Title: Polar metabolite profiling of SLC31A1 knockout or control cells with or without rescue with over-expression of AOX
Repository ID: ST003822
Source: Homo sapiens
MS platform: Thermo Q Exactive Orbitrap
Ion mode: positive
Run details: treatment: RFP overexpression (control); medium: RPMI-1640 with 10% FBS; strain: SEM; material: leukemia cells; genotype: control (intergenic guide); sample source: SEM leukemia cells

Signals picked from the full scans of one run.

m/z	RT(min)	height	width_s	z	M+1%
126.055	8.09	1.0e5	149	-	-
168.011	8.09	9.6e4	13	-	-
330.129	8.09	8.4e4	54	-	-
269.077	8.09	6.7e4	16	-	-
96.044	8.09	5.9e4	28	-	-
258.061	8.12	2.3e5	36	-	-
218.066	8.12	1.8e5	33	-	-
192.123	8.12	1.6e5	7	-	-
106.086	8.12	1.6e5	30	-	-
482.094	8.12	1.3e5	12	-	-
333.080	8.12	1.3e5	19	-	-
572.143	8.12	1.1e5	21	-	-
556.148	8.12	1.1e5	49	-	-
313.033	8.12	1.0e5	9	-	-
431.093	8.12	9.2e4	48	-	-
261.072	8.12	8.8e4	25	-	-
424.107	8.12	8.6e4	21	-	-
290.098	8.12	8.2e4	24	-	-
172.116	8.12	6.2e4	13	-	-
304.102	8.12	5.7e4	24	-	-
358.054	8.14	1.2e5	21	-	-
364.067	8.14	9.5e4	7	-	-
350.155	8.14	6.9e4	42	-	-
303.068	8.17	1.3e5	22	-	-
329.097	8.17	1.1e5	12	-	-
143.045	8.17	1.0e5	36	-	-
273.059	8.17	1.0e5	21	-	-
170.045	8.17	9.3e4	21	-	-
163.133	8.17	9.2e4	31	-	-
456.070	8.17	7.6e4	39	-	-
152.071	8.17	6.9e4	57	-	-
323.079	8.17	6.0e4	25	-	-
263.087	8.19	3.4e5	30	-	-
216.087	8.19	3.3e5	19	-	-
166.090	8.19	2.8e5	25	-	-
407.081	8.19	1.8e5	30	-	-
203.056	8.19	1.1e5	21	-	-
394.144	8.19	1.1e5	22	-	-
148.097	8.19	9.8e4	39	-	-
516.119	8.19	9.7e4	21	-	-
243.061	8.19	8.0e4	9	-	-
308.133	8.19	7.5e4	25	-	-
598.123	8.19	7.1e4	13	-	-
488.150	8.19	6.2e4	21	-	-
459.171	8.19	5.2e4	7	-	-
175.071	8.19	5.1e4	15	-	-
249.080	8.19	4.7e4	9	-	-
162.076	8.22	3.0e5	57	-	-
238.092	8.22	2.3e5	22	-	-
332.075	8.22	2.2e5	12	-	-
366.138	8.22	1.9e5	34	-	-
236.014	8.22	1.5e5	63	-	-
123.989	8.22	1.4e5	12	-	-
319.124	8.22	1.3e5	15	-	-
146.081	8.22	1.3e5	112	-	-
404.128	8.22	9.9e4	109	-	-
194.102	8.22	7.2e4	37	-	-
294.118	8.22	7.0e4	20	-	-
234.061	8.22	5.7e4	9	-	-
241.082	8.22	5.5e4	16	-	-
141.999	8.24	4.1e5	15	-	-
379.133	8.24	1.7e5	36	-	-
279.118	8.24	6.6e4	14	-	-
318.080	8.24	5.6e4	17	-	-
354.102	8.24	5.6e4	14	-	-
318.117	8.24	5.2e4	9	-	-
314.084	8.27	8.4e4	14	-	-
247.140	8.29	1.9e5	15	-	-
346.112	8.29	8.2e4	58	-	-
340.076	8.29	8.1e4	9	-	-
160.133	8.29	5.4e4	17	-	-
118.050	8.29	5.4e4	12	-	-
308.097	8.29	4.1e4	11	-	-
347.057	8.32	2.7e5	21	-	-
405.099	8.32	1.7e5	33	-	-
270.109	8.32	1.2e5	28	-	-
343.074	8.32	6.6e4	24	-	-
194.066	8.32	5.4e4	21	-	-
395.014	8.32	5.1e4	11	-	-
178.071	8.34	4.0e5	17	-	-
584.144	8.34	1.6e5	15	-	-
231.047	8.34	1.4e5	9	-	-
349.123	8.34	1.3e5	22	-	-
205.118	8.34	9.4e4	12	-	-
287.086	8.34	7.9e4	63	-	-
225.048	8.34	7.3e4	8	-	-
161.165	8.34	6.5e4	25	-	-
267.090	8.34	6.3e4	28	-	-
346.123	8.34	6.0e4	8	-	-
275.124	8.34	5.2e4	11	-	-
154.044	8.34	5.2e4	28	-	-
398.128	8.37	1.3e5	58	-	-
314.097	8.37	8.5e4	17	-	-
432.123	8.37	5.8e4	21	-	-
263.124	8.37	4.9e4	18	-	-
393.290	8.37	4.1e4	9	-	-
215.066	8.39	4.1e5	14	-	-
156.066	8.39	1.3e5	84	-	-
197.056	8.39	1.2e5	16	-	-
595.112	8.39	9.9e4	19	-	-
